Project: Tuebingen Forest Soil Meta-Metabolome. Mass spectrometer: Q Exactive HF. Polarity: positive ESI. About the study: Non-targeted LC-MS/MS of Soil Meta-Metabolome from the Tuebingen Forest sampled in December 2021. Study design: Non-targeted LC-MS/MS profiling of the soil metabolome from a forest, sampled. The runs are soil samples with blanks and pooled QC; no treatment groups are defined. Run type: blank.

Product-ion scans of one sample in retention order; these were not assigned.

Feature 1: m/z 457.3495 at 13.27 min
74.0970; 14 / 80.9485; 2 / 90.9772; 4 / 129.9871; 6 / 184.8896; 6 / 457.3512; 100.

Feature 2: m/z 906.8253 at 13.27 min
74.0970; 11 / 81.0702; 2 / 90.9771; 45 / 95.0857; 2 / 109.1020; 1 / 119.0857; 1 / 129.9880; 1 / 158.9641; 48 / 159.9670; 2 / 191.1786; 2 / 226.9513; 100 / 227.9542; 3 / 228.9564; 1 / 283.2631; 13 / 284.2652; 1 / 294.9389; 6 / 303.3387; 2 / 362.9260; 20 / 363.9294; 2 / 430.9130; 7.

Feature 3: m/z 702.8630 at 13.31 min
74.0969; 2 / 81.0705; 1 / 89.0601; 5 / 90.9771; 74 / 129.9876; 1 / 133.0858; 2 / 151.0615; 3 / 158.9640; 65 / 159.9677; 1 / 164.0934; 2 / 226.9513; 100 / 227.9547; 4 / 228.9548; 1 / 294.9377; 2 / 362.9263; 6.

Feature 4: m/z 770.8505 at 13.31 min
57.0705; 2 / 59.0497; 1 / 71.0860; 1 / 74.0970; 8 / 90.9771; 60 / 95.0857; 1 / 158.9639; 57 / 159.9675; 2 / 226.9512; 100 / 227.9548; 4 / 228.9545; 1 / 294.9380; 4 / 303.3462; 1 / 362.9260; 10 / 430.9140; 1 / 706.6322; 1.

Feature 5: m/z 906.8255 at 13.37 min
69.0704; 1 / 74.0970; 11 / 81.0702; 2 / 90.9771; 46 / 95.0856; 2 / 100.1123; 2 / 109.1014; 1 / 129.9879; 1 / 158.9640; 52 / 159.9675; 2 / 191.1796; 2 / 226.9513; 100 / 227.9551; 5 / 283.2628; 6 / 294.9395; 5 / 303.3313; 2 / 362.9264; 21 / 363.9287; 2 / 430.9117; 8.

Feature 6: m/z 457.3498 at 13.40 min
58.0746; 2 / 74.0969; 16 / 90.9772; 4 / 129.9882; 8 / 179.0883; 3 / 184.8893; 5 / 186.9597; 2 / 252.8778; 4 / 261.1333; 4 / 411.8030; 3 / 457.3517; 100.

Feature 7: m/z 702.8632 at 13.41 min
74.0969; 2 / 89.0601; 4 / 90.9771; 68 / 133.0858; 2 / 151.0610; 2 / 158.9640; 61 / 159.9674; 2 / 226.9513; 100 / 227.9544; 3 / 228.9557; 2 / 294.9391; 2 / 303.3343; 1 / 362.9264; 6.

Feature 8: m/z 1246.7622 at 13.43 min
90.9770; 23 / 95.0859; 2 / 121.1014; 3 / 129.9876; 2 / 133.1018; 2 / 158.9641; 33 / 159.1170; 2 / 191.1795; 3 / 226.9247; 2 / 226.9512; 100 / 226.9771; 3 / 227.9543; 5 / 265.9614; 2 / 294.9387; 5 / 299.0620; 3 / 362.9254; 28 / 362.9752; 2 / 363.9300; 2 / 430.9137; 29 / 431.9190; 3 / 446.2297; 2 / 498.9004; 8 / 499.9062; 2 / 566.8862; 6 / 634.8712; 2 / 677.3913; 1 / 697.8433; 1 / 849.0984; 1.

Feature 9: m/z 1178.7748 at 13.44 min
90.9771; 23 / 93.0704; 1 / 95.0856; 2 / 107.0852; 1 / 109.1012; 2 / 119.0854; 2 / 133.1000; 1 / 145.1005; 2 / 149.1321; 1 / 158.9640; 35 / 159.9671; 1 / 191.1789; 2 / 210.1492; 1 / 217.7556; 5 / 226.9513; 100 / 226.9732; 2 / 227.9543; 3 / 228.9547; 1 / 265.9614; 2 / 294.9374; 5 / 307.2602; 1 / 362.9261; 26 / 363.9276; 2 / 430.8513; 2 / 430.9134; 27 / 431.9170; 2 / 498.9033; 6 / 566.8853; 3.

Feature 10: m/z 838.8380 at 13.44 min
74.0970; 13 / 90.9771; 47 / 95.0857; 1 / 158.9641; 50 / 159.9675; 1 / 191.1784; 1 / 218.2454; 3 / 226.9247; 2 / 226.9514; 100 / 227.9556; 4 / 228.9555; 1 / 294.9387; 4 / 303.3334; 1 / 362.9261; 17 / 362.9752; 1 / 363.9299; 2 / 430.9143; 5.

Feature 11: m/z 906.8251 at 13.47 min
74.0970; 12 / 81.0703; 1 / 83.0858; 1 / 90.9771; 45 / 95.0855; 2 / 100.1121; 3 / 129.9880; 1 / 158.9640; 49 / 159.9683; 1 / 191.1787; 1 / 226.9512; 100 / 227.9554; 3 / 294.9379; 5 / 303.3352; 2 / 362.9257; 20 / 363.9279; 2 / 430.9127; 6 / 431.9194; 1.

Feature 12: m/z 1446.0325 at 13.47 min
100.1125; 3 / 158.9644; 3 / 216.8148; 9 / 226.9516; 7 / 423.2578; 3 / 478.2641; 4 / 529.4756; 2 / 584.3419; 8 / 641.3636; 4 / 750.4246; 3 / 755.6383; 14 / 756.6371; 5 / 794.4484; 3 / 812.6619; 4 / 856.6833; 5 / 857.6883; 3 / 1072.8125; 9 / 1073.8068; 8 / 1074.8154; 3 / 1116.8392; 4 / 1228.9103; 6 / 1229.9025; 5 / 1272.9218; 4 / 1273.9347; 4 / 1402.0078; 23 / 1403.0127; 19 / 1404.0100; 9 / 1446.0334; 100.

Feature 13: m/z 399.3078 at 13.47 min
57.0704; 3 / 62.9824; 30 / 73.0290; 3 / 74.0970; 16 / 85.9981; 8 / 90.9772; 51 / 129.9876; 100 / 130.9911; 2 / 131.8232; 2 / 154.0885; 2 / 158.9640; 13 / 197.9747; 14 / 198.9566; 4 / 265.9622; 4 / 362.9747; 2 / 399.3085; 70.

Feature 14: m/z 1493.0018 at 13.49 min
165.8833; 5 / 165.9949; 4 / 226.9516; 3 / 371.1567; 3 / 656.5695; 9 / 657.5739; 4 / 702.5861; 2 / 718.3401; 4 / 769.6546; 5 / 770.6584; 3 / 831.4155; 3 / 930.7291; 3 / 954.4866; 3 / 1029.8081; 13 / 1030.8091; 8 / 1116.8359; 8 / 1117.8433; 6 / 1118.8470; 3 / 1291.9094; 2 / 1292.9119; 2 / 1321.9138; 12 / 1322.9154; 9 / 1323.9178; 4 / 1462.9829; 5 / 1463.9861; 4 / 1475.0050; 3 / 1475.9912; 2 / 1493.0048; 100.

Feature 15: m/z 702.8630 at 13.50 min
74.0970; 2 / 89.0603; 4 / 90.9771; 72 / 91.9804; 1 / 133.0862; 2 / 158.9641; 59 / 159.9675; 2 / 164.0928; 1 / 226.9514; 100 / 227.9550; 4 / 228.9558; 1 / 294.9388; 3 / 303.3311; 1 / 362.9256; 5.

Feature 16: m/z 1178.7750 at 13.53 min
90.9771; 27 / 95.0861; 2 / 107.0854; 2 / 109.1012; 1 / 121.1010; 1 / 129.9875; 2 / 135.1164; 1 / 158.9641; 36 / 173.1323; 1 / 191.1793; 2 / 226.9513; 100 / 227.9546; 3 / 265.9613; 2 / 294.9383; 6 / 362.9258; 28 / 363.9277; 2 / 430.9135; 29 / 430.9801; 1 / 431.9155; 3 / 498.8992; 7 / 566.8855; 4 / 634.8717; 1.

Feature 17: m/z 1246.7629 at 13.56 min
90.9771; 22 / 129.9875; 1 / 158.9641; 33 / 222.2645; 1 / 226.9514; 100 / 227.9550; 3 / 228.9557; 1 / 265.9616; 2 / 294.9385; 6 / 362.9262; 28 / 363.9272; 1 / 430.9132; 32 / 431.9188; 2 / 432.9190; 1 / 498.9005; 9 / 566.8893; 5 / 634.8786; 2 / 702.8619; 2.

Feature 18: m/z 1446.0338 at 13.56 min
158.9639; 4 / 160.8876; 2 / 226.9514; 11 / 303.3203; 3 / 362.9274; 2 / 423.2591; 2 / 478.2628; 4 / 584.3413; 8 / 641.3620; 4 / 750.4173; 2 / 755.6377; 13 / 756.6402; 6 / 856.6877; 5 / 857.6936; 3 / 867.5388; 2 / 1072.8170; 9 / 1073.8134; 7 / 1074.8217; 2 / 1116.8368; 3 / 1117.8362; 2 / 1228.9021; 5 / 1229.9066; 4 / 1272.9364; 3 / 1273.9321; 3 / 1402.0071; 23 / 1403.0117; 19 / 1404.0149; 9 / 1446.0342; 100.

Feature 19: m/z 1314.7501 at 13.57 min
90.9772; 19 / 158.9641; 33 / 226.9514; 100 / 227.9548; 4 / 294.9384; 5 / 362.9261; 29 / 363.9290; 2 / 430.9136; 30 / 431.9167; 3 / 498.9010; 10 / 499.9064; 1 / 566.8892; 7 / 634.8746; 3 / 702.8624; 2.

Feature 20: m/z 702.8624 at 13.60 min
67.9245; 1 / 80.9483; 12 / 82.9454; 3 / 89.0600; 2 / 90.9772; 100 / 91.9802; 2 / 158.9642; 48 / 216.9223; 6 / 220.9341; 4 / 226.9515; 79 / 226.9774; 3 / 227.9545; 4 / 228.9560; 2 / 288.9200; 3 / 294.8677; 2 / 294.9398; 2 / 303.3280; 5 / 362.9252; 3 / 380.1099; 2.

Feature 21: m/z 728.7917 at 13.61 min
53.0391; 3 / 63.9692; 3 / 80.9484; 14 / 82.9455; 6 / 90.9771; 100 / 96.9224; 4 / 106.9511; 7 / 125.9123; 3 / 158.9639; 13 / 185.0505; 3 / 220.9339; 4 / 303.3243; 7 / 633.7202; 4 / 719.5378; 3.

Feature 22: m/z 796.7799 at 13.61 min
60.0010; 5 / 62.8930; 4 / 80.9483; 18 / 82.9454; 9 / 86.8767; 4 / 90.9771; 100 / 95.8938; 5 / 106.9507; 7 / 158.9642; 13 / 220.9344; 15 / 226.9521; 6 / 303.3350; 18 / 336.8026; 5.

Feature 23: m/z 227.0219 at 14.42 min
55.0549; 52 / 57.0340; 41 / 57.0704; 67 / 69.0703; 75 / 71.0859; 33 / 81.0701; 36 / 83.0860; 28 / 86.0969; 49 / 95.0857; 50 / 97.1016; 56 / 109.1018; 37 / 113.8424; 30 / 113.9633; 100 / 121.1010; 41 / 131.9741; 53 / 160.1548; 34 / 185.1305; 47 / 187.1123; 32 / 210.9898; 60 / 227.0201; 88.

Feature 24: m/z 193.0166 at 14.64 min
56.0501; 36 / 57.0706; 54 / 67.0548; 40 / 69.0704; 49 / 81.0703; 38 / 93.0702; 100 / 95.0854; 93 / 97.0651; 37 / 104.0711; 60 / 107.0855; 75 / 109.0651; 69 / 109.1016; 50 / 119.0853; 53 / 121.1011; 43 / 133.1012; 53 / 135.0433; 37 / 135.0800; 62 / 135.1165; 70 / 137.0960; 37 / 147.1167; 50 / 149.0452; 64 / 149.0594; 51 / 149.0959; 51 / 167.0555; 78 / 169.0350; 54 / 170.9142; 61 / 175.1114; 40 / 188.9246; 87.

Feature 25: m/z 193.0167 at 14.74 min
57.0705; 45 / 67.0546; 37 / 69.0704; 44 / 81.0704; 36 / 83.0498; 32 / 93.0703; 66 / 95.0495; 41 / 95.0857; 85 / 107.0857; 100 / 109.1017; 45 / 113.9637; 30 / 119.0857; 38 / 133.1010; 40 / 135.0438; 47 / 135.0803; 63 / 135.1166; 55 / 137.0968; 36 / 147.1172; 63 / 149.0452; 31 / 149.0594; 58 / 149.0956; 53 / 151.0246; 35 / 151.0747; 42 / 151.1109; 45 / 167.0550; 34 / 170.9148; 39 / 177.0913; 35 / 188.9249; 61.

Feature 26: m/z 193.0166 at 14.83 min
57.0705; 84 / 69.0705; 45 / 79.0543; 51 / 81.0702; 96 / 83.0494; 47 / 89.0600; 43 / 91.0426; 46 / 93.0697; 50 / 95.0856; 74 / 104.0705; 51 / 105.0699; 71 / 107.0854; 69 / 109.0647; 70 / 119.0855; 57 / 121.1017; 52 / 123.1175; 45 / 133.1013; 50 / 135.0441; 81 / 135.0807; 45 / 135.1160; 63 / 137.0591; 43 / 147.1171; 54 / 149.0596; 55 / 149.0954; 81 / 167.0552; 71 / 170.9139; 54 / 177.1649; 44 / 188.9242; 100.

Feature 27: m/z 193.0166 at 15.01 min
55.0182; 40 / 57.0705; 49 / 69.0705; 79 / 71.0497; 35 / 81.0703; 46 / 83.0493; 36 / 93.0706; 61 / 95.0856; 49 / 104.0708; 49 / 105.0697; 37 / 107.0854; 92 / 109.0646; 37 / 119.0853; 65 / 121.0649; 33 / 121.1008; 47 / 133.1012; 58 / 135.0445; 74 / 135.0799; 69 / 135.1166; 81 / 137.0595; 34 / 141.9700; 36 / 147.1165; 81 / 149.0458; 42 / 149.0591; 75 / 149.0962; 67 / 167.0552; 56 / 170.9132; 85 / 188.9243; 100.

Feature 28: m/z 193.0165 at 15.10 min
55.0550; 47 / 56.0500; 36 / 57.0706; 38 / 69.0706; 43 / 81.0701; 62 / 93.0700; 81 / 95.0856; 95 / 104.0712; 47 / 105.0701; 56 / 107.0854; 80 / 109.0646; 67 / 109.1013; 65 / 119.0853; 44 / 121.1006; 82 / 133.1010; 78 / 135.0436; 100 / 135.0797; 42 / 135.1167; 66 / 138.0657; 66 / 147.1159; 45 / 149.0587; 58 / 149.0956; 61 / 151.0752; 41 / 167.0554; 54 / 170.9134; 69 / 175.0735; 36 / 177.1271; 41 / 188.9236; 92.

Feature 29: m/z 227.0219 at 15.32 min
55.0547; 60 / 57.0704; 79 / 69.0703; 100 / 71.0857; 59 / 81.0706; 34 / 83.0858; 60 / 86.0965; 30 / 95.0856; 35 / 97.1015; 41 / 107.0854; 27 / 119.0859; 28 / 143.0863; 26 / 171.0808; 34 / 173.1325; 37 / 185.1325; 35 / 227.0180; 32.

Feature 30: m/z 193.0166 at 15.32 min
55.0548; 51 / 57.0705; 66 / 67.0547; 56 / 69.0703; 48 / 73.0474; 63 / 81.0704; 81 / 89.0600; 43 / 93.0700; 100 / 95.0496; 63 / 95.0859; 78 / 104.0711; 50 / 105.0699; 79 / 107.0858; 86 / 109.0653; 54 / 109.1013; 52 / 119.0854; 90 / 121.1012; 80 / 123.1164; 44 / 133.1010; 96 / 135.0809; 69 / 135.1164; 83 / 147.1162; 100 / 149.0457; 50 / 149.0599; 73 / 149.0962; 66 / 167.0551; 73 / 175.0750; 40 / 177.0901; 40.

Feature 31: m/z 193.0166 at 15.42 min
56.0502; 35 / 57.0706; 63 / 67.0546; 52 / 81.0705; 78 / 93.0704; 69 / 95.0497; 42 / 95.0860; 71 / 104.0706; 49 / 107.0861; 86 / 109.0652; 48 / 109.1011; 50 / 119.0854; 50 / 121.0648; 48 / 121.1013; 62 / 123.0805; 33 / 129.0723; 32 / 131.0850; 35 / 133.1012; 81 / 135.0804; 50 / 135.1167; 100 / 147.0801; 34 / 147.1168; 70 / 149.0601; 44 / 149.0962; 64 / 167.0551; 94 / 175.1116; 37 / 177.0925; 44 / 193.0166; 39.

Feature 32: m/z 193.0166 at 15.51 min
55.0548; 47 / 57.0707; 62 / 81.0704; 54 / 91.0179; 34 / 93.0703; 100 / 95.0856; 65 / 99.0806; 34 / 104.0705; 47 / 105.0700; 46 / 107.0858; 96 / 109.1011; 60 / 119.0854; 59 / 121.0650; 36 / 121.1013; 78 / 123.0431; 36 / 133.1018; 46 / 135.0802; 95 / 135.1169; 67 / 137.0602; 48 / 137.0963; 39 / 147.1170; 41 / 149.0452; 60 / 149.0586; 57 / 149.0963; 63 / 165.0924; 32 / 167.0339; 31 / 167.0554; 92 / 193.0159; 49.

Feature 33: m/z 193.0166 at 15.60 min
55.0545; 31 / 56.0503; 33 / 57.0341; 30 / 57.0703; 63 / 69.0704; 49 / 73.0474; 48 / 81.0701; 67 / 92.8797; 29 / 93.0700; 82 / 95.0492; 34 / 95.0855; 100 / 104.0709; 98 / 105.0701; 64 / 107.0856; 95 / 109.1013; 55 / 121.1017; 42 / 123.0802; 39 / 133.1006; 43 / 135.1164; 52 / 137.0967; 33 / 138.0663; 31 / 147.1175; 34 / 149.0453; 44 / 149.0593; 36 / 163.0764; 34 / 167.0550; 99 / 169.0351; 51 / 193.0157; 40.

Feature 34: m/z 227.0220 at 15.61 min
55.0547; 88 / 57.0339; 38 / 57.0705; 82 / 69.0702; 100 / 71.0859; 54 / 83.0494; 35 / 83.0858; 65 / 86.0961; 40 / 93.0705; 50 / 109.1012; 35 / 119.0863; 31 / 145.1013; 52 / 185.1314; 36 / 211.1086; 34.

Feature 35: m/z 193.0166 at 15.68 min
56.0500; 43 / 57.0705; 77 / 69.0704; 70 / 71.0497; 44 / 73.0473; 52 / 81.0703; 64 / 83.0494; 47 / 89.0601; 45 / 93.0703; 92 / 95.0859; 99 / 104.0708; 91 / 107.0863; 56 / 109.1015; 85 / 119.0856; 57 / 121.0645; 43 / 121.1011; 74 / 123.0806; 40 / 123.1165; 43 / 133.1012; 52 / 135.0800; 41 / 135.1172; 73 / 147.1170; 55 / 149.0454; 43 / 149.0594; 63 / 149.0963; 70 / 149.1329; 40 / 167.0549; 100 / 169.0349; 49.

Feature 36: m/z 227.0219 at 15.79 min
52.9461; 29 / 55.0549; 79 / 57.0341; 37 / 57.0705; 64 / 69.0705; 100 / 71.0862; 39 / 83.0860; 64 / 97.1016; 31 / 109.1012; 32 / 145.1014; 30 / 159.1180; 30 / 171.1172; 36.

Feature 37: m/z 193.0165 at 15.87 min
56.0500; 29 / 57.0705; 60 / 69.0340; 26 / 69.0703; 49 / 73.0473; 40 / 79.0549; 46 / 81.0706; 41 / 89.0603; 31 / 93.0701; 57 / 95.0856; 64 / 96.0560; 34 / 104.0707; 57 / 105.0698; 47 / 107.0857; 41 / 109.0651; 32 / 119.0855; 47 / 121.1019; 42 / 123.0805; 32 / 129.0727; 46 / 133.1009; 47 / 135.0804; 48 / 135.1171; 50 / 137.0955; 40 / 138.0661; 33 / 147.1166; 33 / 149.0447; 57 / 149.0961; 34 / 167.0553; 100.

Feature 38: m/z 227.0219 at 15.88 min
55.0549; 39 / 57.0341; 41 / 57.0705; 86 / 69.0705; 100 / 71.0861; 48 / 81.0702; 32 / 83.0860; 44 / 95.0860; 29 / 97.1017; 38 / 104.9678; 26 / 109.1016; 37 / 116.8844; 33 / 143.0860; 27 / 159.1154; 37.

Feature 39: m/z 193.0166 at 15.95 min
57.0705; 75 / 69.0704; 43 / 73.0470; 43 / 81.0703; 53 / 93.0706; 60 / 95.0860; 71 / 97.0652; 38 / 102.1288; 35 / 104.0706; 52 / 105.0698; 41 / 107.0858; 95 / 109.0651; 48 / 109.1015; 46 / 121.1014; 59 / 123.0803; 41 / 133.1012; 63 / 135.0806; 57 / 135.1166; 73 / 137.0951; 43 / 147.1169; 59 / 149.0448; 59 / 149.0590; 82 / 149.0958; 36 / 165.1276; 40 / 167.0550; 100 / 169.0352; 37 / 175.1484; 45 / 193.0170; 39.

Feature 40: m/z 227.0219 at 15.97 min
55.0549; 52 / 57.0343; 27 / 57.0704; 92 / 69.0705; 100 / 71.0861; 49 / 83.0860; 68 / 86.0966; 36 / 121.1009; 25 / 123.0806; 26 / 149.0472; 28 / 185.1319; 32.
